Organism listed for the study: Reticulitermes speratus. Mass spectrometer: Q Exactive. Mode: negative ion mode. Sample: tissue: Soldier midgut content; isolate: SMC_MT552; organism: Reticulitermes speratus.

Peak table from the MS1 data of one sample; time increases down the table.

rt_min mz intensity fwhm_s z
31.16 630.8016 1.5e4 78 -
31.20 1011.4834 2.5e4 14 -
31.20 989.4916 2.3e4 14 -
31.20 813.5373 1.9e4 17 -
31.20 763.5607 1.8e4 12 -
31.20 829.5109 1.5e4 14 -
31.20 357.8539 1.3e4 137 -
31.23 995.5089 2.2e4 10 -
31.23 261.8510 1.7e4 23 -
31.23 463.8963 1.5e4 17 -
31.23 230.9858 1.4e4 14 -
31.27 673.5075 2.4e4 8 -
31.30 629.5021 3.4e4 30 1
31.30 758.5426 2.4e4 10 -
31.39 342.8246 3.8e4 12 -
31.39 225.9597 3.8e4 125 -
31.39 264.0300 3.2e4 8 -
31.39 309.8562 2.8e4 8 -
31.39 418.8452 2.6e4 10 -
31.39 507.7987 2.5e4 11 -
31.39 266.9682 2.5e4 16 -
31.39 440.7912 2.1e4 14 -
31.39 510.2044 1.7e4 16 -
31.39 429.8762 1.5e4 38 -
31.39 445.8515 1.3e4 16 -
31.46 264.8739 1.6e4 121 -
31.46 376.9226 1.3e4 62 -
31.49 788.5446 3.6e4 22 -
31.53 475.8119 1.6e4 30 -
31.53 555.7977 1.4e4 92 -
31.56 686.4768 3.4e4 14 -
31.59 727.5009 1.8e4 24 -
31.59 522.8794 1.3e4 18 -
31.63 289.9375 1.4e4 68 -
31.63 316.8758 1.3e4 89 -
31.69 848.5369 3.5e4 14 -
31.69 709.4906 3.1e4 24 -
31.69 542.8223 1.4e4 42 -
31.73 910.5211 3.8e4 16 -
31.73 883.5342 3.4e4 12 -
31.73 809.5169 2.6e4 53 -
31.73 760.5579 2.0e4 8 -
31.73 816.5307 1.6e4 14 -
31.73 725.4639 1.4e4 12 -
31.73 315.9647 1.4e4 62 -
31.73 572.7892 1.4e4 40 -
31.73 294.9462 1.3e4 24 -
31.77 674.4763 2.7e4 14 -
31.77 425.8414 2.1e4 65 -
31.77 858.5111 1.6e4 16 -
31.77 601.7937 1.5e4 74 -
31.77 430.8851 1.3e4 91 -
31.80 303.9393 1.4e4 24 -
31.80 956.5175 1.3e4 14 -
31.83 648.3877 3.1e4 16 -
31.83 771.5169 2.8e4 12 -
31.83 911.5254 2.2e4 14 -
31.83 241.9460 1.6e4 85 -
31.86 632.3925 2.8e4 18 1
31.86 768.5173 2.6e4 8 -
31.86 437.9893 1.8e4 128 -
31.86 962.5355 1.5e4 18 -
31.86 550.7977 1.4e4 47 -
31.89 428.8379 2.2e4 18 -
31.89 789.5479 1.8e4 22 -
31.89 258.9832 1.7e4 37 -
31.89 257.9131 1.3e4 112 -
31.93 424.8175 2.3e4 57 -
31.93 348.8589 2.3e4 18 -
31.93 302.9434 1.8e4 119 -
31.93 814.5599 1.6e4 10 -
31.93 509.2091 1.6e4 37 -
31.93 447.9229 1.4e4 31 -
31.93 434.8922 1.4e4 38 -
31.93 505.8017 1.4e4 54 -
31.93 467.8398 1.3e4 22 -
31.93 317.9263 1.3e4 67 -
31.96 344.8771 2.5e4 288 -
31.96 690.4360 1.5e4 12 -
31.96 500.7836 1.5e4 16 -
31.96 369.8701 1.3e4 29 -
31.99 742.5474 1.8e4 22 -
31.99 424.9101 1.8e4 56 -
31.99 606.3771 1.4e4 10 -
31.99 614.8275 1.3e4 36 -
32.03 617.4224 2.3e4 10 -
32.03 659.3506 1.6e4 10 -
32.03 399.8535 1.5e4 22 -
32.03 429.8762 1.4e4 37 -
32.03 500.8074 1.4e4 16 -
32.07 760.5580 2.6e4 10 -
32.07 703.5009 2.4e4 12 -
32.07 761.5619 2.0e4 6 -
32.07 686.4761 1.9e4 10 -
32.07 268.0071 1.8e4 70 -
32.10 364.8693 2.4e4 125 -
32.10 357.0609 1.4e4 152 -
32.13 437.8462 1.5e4 156 -
32.17 737.5367 1.9e4 17 -
32.17 899.5141 1.7e4 15 -
32.17 485.8402 1.5e4 10 -
32.17 883.5402 1.5e4 12 -
32.20 831.5277 3.3e4 23 1
32.20 601.3075 2.2e4 14 -
32.23 662.4766 3.2e4 8 1
32.30 412.8645 3.0e4 199 -
32.30 468.8956 1.5e4 66 -
32.34 868.4654 2.0e4 14 -
32.34 890.4567 2.0e4 8 -
32.34 874.4837 1.8e4 16 1
32.37 759.5654 2.9e4 18 -
32.37 721.5015 2.2e4 6 -
32.40 845.5552 3.7e4 12 1
32.44 766.5142 1.4e4 12 -
32.48 844.5315 3.6e4 18 -
32.48 860.5043 2.6e4 22 1
32.48 306.9186 1.4e4 59 -
32.51 858.5109 2.3e4 14 -
32.51 591.4630 1.3e4 10 -
32.51 401.8818 1.3e4 59 -
32.53 487.8102 1.8e4 95 -
32.53 757.4857 1.5e4 14 -
32.53 480.8517 1.5e4 56 -
32.57 407.8256 1.4e4 56 -
32.60 756.4788 1.9e4 10 -
32.60 555.7977 1.5e4 31 -
32.60 454.8921 1.4e4 25 -
32.67 672.4582 3.0e4 13 -
32.67 688.4321 2.1e4 11 -
32.67 344.9787 2.0e4 16 -
32.67 795.4665 1.9e4 15 -
32.67 788.4420 1.9e4 9 -
32.70 657.5335 1.6e4 18 -
32.70 703.2617 1.5e4 47 -
32.74 773.4770 1.9e4 13 -
32.78 426.8391 2.5e4 34 -
32.78 307.9370 2.1e4 33 -
32.78 714.5074 1.5e4 11 -
32.81 363.8763 1.3e4 97 -
32.85 596.4888 3.3e4 10 -
32.85 469.1374 3.2e4 53 -
32.85 516.2402 3.0e4 22 -
32.85 494.8265 2.4e4 36 -
32.85 432.8561 2.2e4 61 -
32.85 537.3461 1.7e4 19 -
32.85 496.1567 1.7e4 33 -
32.85 343.8938 1.7e4 38 -
32.85 317.8801 1.6e4 39 -
32.85 286.8649 1.4e4 342 -
32.85 529.2689 1.4e4 73 -
32.89 503.3348 3.7e4 22 -
32.89 427.2329 3.5e4 10 -
32.89 522.2590 2.5e4 33 -
32.89 548.1599 1.5e4 19 -
32.89 369.8700 1.4e4 49 -
32.92 764.5442 3.8e4 22 1
32.92 490.2413 2.0e4 17 -
32.95 655.5178 3.9e4 17 1
32.95 505.2947 3.0e4 13 -
32.95 506.2113 2.1e4 22 -
32.95 424.8172 1.6e4 37 -
32.95 557.8320 1.5e4 41 -
32.95 283.9291 1.3e4 23 -
32.99 760.5129 3.4e4 24 -
32.99 652.3125 3.0e4 28 -
32.99 1015.5063 2.2e4 14 -
32.99 243.9466 1.8e4 33 -
32.99 354.9570 1.7e4 24 -
33.03 290.9338 1.3e4 15 -
33.07 427.8564 1.7e4 23 -
33.07 273.8930 1.4e4 112 -
33.10 932.5165 3.5e4 14 -
33.10 954.5033 3.2e4 19 -
33.10 793.5324 3.0e4 14 1
33.10 350.8581 1.7e4 20 -
33.10 295.0430 1.5e4 26 -
33.10 520.7756 1.4e4 19 -
33.14 659.3493 2.0e4 13 -
33.18 646.4812 2.3e4 17 -
33.18 407.8609 1.8e4 8 -
33.18 858.5462 1.7e4 13 -
33.21 685.5286 3.0e4 31 -
33.21 938.5338 2.3e4 15 -
33.21 741.5244 2.2e4 24 -
33.21 991.5083 2.1e4 11 -
33.21 305.9173 1.6e4 22 -
33.25 349.9438 1.5e4 20 -
33.25 257.9592 1.3e4 39 -
33.28 397.3680 3.2e4 13 -
33.32 606.4857 3.4e4 11 -
33.36 307.8897 1.6e4 32 -
33.39 900.5029 2.4e4 28 -
33.39 277.1444 2.0e4 80 -
33.39 990.5507 1.8e4 13 -
33.39 1064.4845 1.6e4 9 -
33.42 676.4915 3.6e4 21 1
33.42 996.4967 3.6e4 17 -
33.47 973.5072 2.8e4 9 1
33.47 1019.5014 2.4e4 9 -
33.47 296.9974 2.4e4 32 -
33.50 1026.5183 3.4e4 19 1
33.50 841.5684 2.9e4 23 -
33.50 1048.5107 2.7e4 15 -
33.50 294.9532 1.7e4 23 -
33.50 242.1759 1.6e4 125 -
33.50 646.5354 1.6e4 22 -
33.50 348.9396 1.4e4 26 -
33.53 617.4982 3.3e4 9 -
33.53 725.5220 1.7e4 13 -
33.53 439.8874 1.7e4 24 -
33.53 646.4807 1.5e4 8 -
33.57 786.5712 2.9e4 9 -
33.57 320.9526 1.6e4 26 -
33.57 295.9049 1.3e4 24 -
33.61 384.8623 1.6e4 21 -
33.61 356.9210 1.5e4 22 -
33.61 812.5361 1.3e4 19 -
33.64 866.4562 3.7e4 11 1
33.64 844.4639 3.6e4 11 -
33.64 850.4836 3.3e4 15 -
33.64 755.5312 2.3e4 11 -
33.64 812.4790 2.1e4 11 -
33.64 771.5024 2.1e4 15 -
33.64 658.4789 1.6e4 21 -
33.64 315.9646 1.5e4 17 -
33.64 912.4506 1.3e4 13 -
33.68 588.4751 2.2e4 11 -
33.68 786.4694 1.7e4 11 -
33.68 437.9887 1.5e4 17 -
33.68 425.8415 1.4e4 23 -
33.68 689.5508 1.3e4 19 -
33.68 262.9115 1.3e4 24 -
33.72 875.5642 3.0e4 20 -
33.72 316.9475 2.8e4 22 -
33.72 858.5467 2.5e4 19 -
33.72 521.2128 2.0e4 19 -
33.72 281.0030 1.4e4 17 -
33.72 475.8115 1.4e4 17 -
33.75 296.8819 2.4e4 113 -
33.75 698.9100 2.1e4 58 -
33.75 857.5416 2.0e4 21 -
33.75 488.8272 1.9e4 83 -
33.75 562.8134 1.7e4 45 -
33.75 770.4952 1.6e4 15 -
33.75 316.8754 1.5e4 15 -
33.75 387.1140 1.4e4 19 -
33.79 546.8396 2.5e4 24 -
33.79 308.9606 1.5e4 21 -
33.79 763.5966 1.4e4 8 -
33.82 517.8318 2.4e4 78 -
33.86 350.8577 1.9e4 15 -
33.90 884.5622 3.4e4 11 -
33.90 302.9433 1.7e4 60 -
33.94 409.9554 3.0e4 105 -
33.94 348.9840 2.6e4 78 -
33.94 956.4416 2.6e4 11 -
33.94 882.4435 2.4e4 11 -
33.94 278.9871 1.6e4 35 -
33.94 293.1759 1.3e4 95 -
33.97 816.4553 3.5e4 9 -
33.97 1015.4114 3.3e4 13 -
33.97 339.1994 3.0e4 26 -
33.97 852.5361 2.6e4 13 -
33.97 341.8799 2.1e4 132 -
33.97 1000.4408 1.9e4 16 -
33.97 927.4564 1.9e4 13 -
33.97 224.9647 1.7e4 20 -
33.97 295.0431 1.7e4 35 -
33.97 368.0051 1.6e4 82 -
33.97 283.9291 1.4e4 66 -
34.01 860.4773 2.3e4 11 -
34.01 343.0447 1.4e4 26 -
34.05 469.7802 2.3e4 24 -
34.05 309.8564 1.7e4 17 -
34.08 774.5284 2.5e4 26 -
34.08 407.8610 2.0e4 49 -
34.08 442.8823 1.7e4 31 -
34.08 244.9852 1.5e4 90 -
34.08 500.1758 1.3e4 13 -
34.12 1221.7799 3.8e4 9 1
34.12 1176.7766 2.1e4 9 -
34.12 840.5743 1.8e4 9 -
34.12 425.8411 1.6e4 36 -
34.12 770.4950 1.5e4 9 -
34.16 472.8355 2.1e4 52 -
34.16 316.9474 2.0e4 33 -
34.16 533.8065 1.6e4 46 -
34.16 294.8850 1.5e4 27 -
34.19 364.8691 2.5e4 55 -
34.19 349.9443 2.2e4 85 -
34.19 672.4972 2.2e4 11 -
34.19 393.8932 1.8e4 44 -
34.19 358.9210 1.7e4 31 -
34.19 253.9185 1.5e4 44 -
34.19 264.8830 1.3e4 44 -
34.23 524.8485 2.7e4 36 -
34.23 737.5211 2.7e4 25 -
34.23 631.5150 2.5e4 10 -
34.23 871.5703 2.3e4 8 -
34.23 659.5488 2.1e4 23 -
34.23 753.4940 2.0e4 21 -
34.23 900.5354 2.0e4 11 -
34.23 752.5230 1.8e4 15 -
34.23 304.9387 1.5e4 44 -
34.26 546.8396 2.7e4 50 -
34.26 875.5658 2.2e4 17 1
34.26 475.8118 1.7e4 40 -
34.26 396.8901 1.6e4 29 -
34.26 307.8900 1.5e4 14 -
34.26 439.8874 1.4e4 50 -
34.26 508.8730 1.3e4 36 -
34.30 377.9374 2.2e4 103 -
34.30 316.8757 1.5e4 29 -
34.33 521.2133 1.6e4 29 -
34.33 273.8930 1.3e4 48 -
34.36 915.5569 3.6e4 8 -
34.36 539.8232 1.8e4 44 -
34.36 325.8619 1.8e4 86 -
34.36 437.9894 1.6e4 21 -
34.36 498.1785 1.3e4 29 -
34.40 792.5394 2.3e4 10 -
34.40 650.4030 1.8e4 8 -
34.40 356.9215 1.7e4 44 -
34.40 400.9086 1.5e4 48 -
34.40 454.8919 1.3e4 29 -
34.43 634.4081 2.0e4 10 -
34.43 608.8108 1.8e4 27 -
34.43 336.9304 1.6e4 48 -
34.43 501.8576 1.4e4 44 -
34.47 796.5106 3.5e4 18 1
34.47 812.4840 3.2e4 10 1
34.47 432.8560 2.2e4 77 -
34.47 530.8645 1.8e4 14 -
34.47 321.9038 1.7e4 31 -
34.47 480.8514 1.4e4 27 -
34.47 305.9172 1.3e4 83 -
34.50 788.5868 3.4e4 12 -
34.50 562.8139 2.1e4 33 -
34.50 780.5652 1.8e4 10 -
34.50 324.9425 1.6e4 48 -
34.50 583.5128 1.5e4 10 -
34.50 354.9568 1.5e4 31 -
34.50 320.9527 1.4e4 50 -
34.50 474.8351 1.4e4 29 -
34.50 602.4906 1.3e4 10 -
34.53 674.5126 2.9e4 10 -
34.53 540.8227 2.4e4 37 -
34.53 494.8266 2.4e4 48 -
34.53 484.8695 1.7e4 31 -
34.53 438.9174 1.5e4 27 -
34.53 446.9049 1.5e4 36 -
34.53 673.5557 1.4e4 12 -
34.53 270.9004 1.3e4 33 -
34.57 378.9178 3.9e4 85 -
34.57 416.8826 2.3e4 40 -
34.57 500.8437 2.2e4 41 -
34.57 459.8384 1.8e4 52 -
34.57 434.8721 1.7e4 21 -
34.57 384.8627 1.6e4 31 -
34.57 370.9307 1.4e4 48 -
34.60 412.3871 2.8e4 11 -
34.60 838.5959 2.2e4 21 -
34.60 739.5357 1.5e4 27 -
34.60 842.5904 1.5e4 23 -
34.60 259.9336 1.4e4 36 -
34.60 262.9114 1.3e4 36 -
34.63 344.8769 2.8e4 52 -
34.63 859.5571 2.7e4 25 1
34.63 932.5586 1.8e4 12 -
34.63 717.5546 1.7e4 15 -
34.63 307.9369 1.6e4 40 -
34.63 300.0044 1.4e4 11 -
34.67 918.5529 3.8e4 12 -
34.67 1018.4925 3.6e4 15 -
34.67 482.8108 1.5e4 37 -
34.67 770.5321 1.4e4 17 -
34.71 972.4975 3.6e4 11 1
34.71 878.5079 3.4e4 19 -
34.71 995.5022 3.1e4 11 -
34.71 950.5066 2.9e4 9 -
34.71 222.9841 2.0e4 27 -
34.71 343.0448 1.7e4 29 -
34.71 313.2382 1.7e4 13 -
34.71 324.8816 1.6e4 21 -
34.71 297.1526 1.6e4 62 -
34.74 1002.5184 2.8e4 19 -
34.74 236.9292 2.4e4 37 -
34.74 772.5925 2.3e4 15 -
34.74 475.9858 1.5e4 33 -
34.74 315.0497 1.4e4 43 -
34.74 452.2935 1.3e4 48 -
34.85 701.5598 3.7e4 23 -
34.85 361.9704 2.4e4 21 -
34.85 412.8644 2.3e4 54 -
34.89 383.8800 2.7e4 81 -
34.89 784.5104 2.7e4 8 -
34.91 258.9832 2.0e4 39 -
34.99 1035.5676 3.9e4 18 -
34.99 690.5075 3.8e4 8 -
34.99 944.5677 3.8e4 18 1
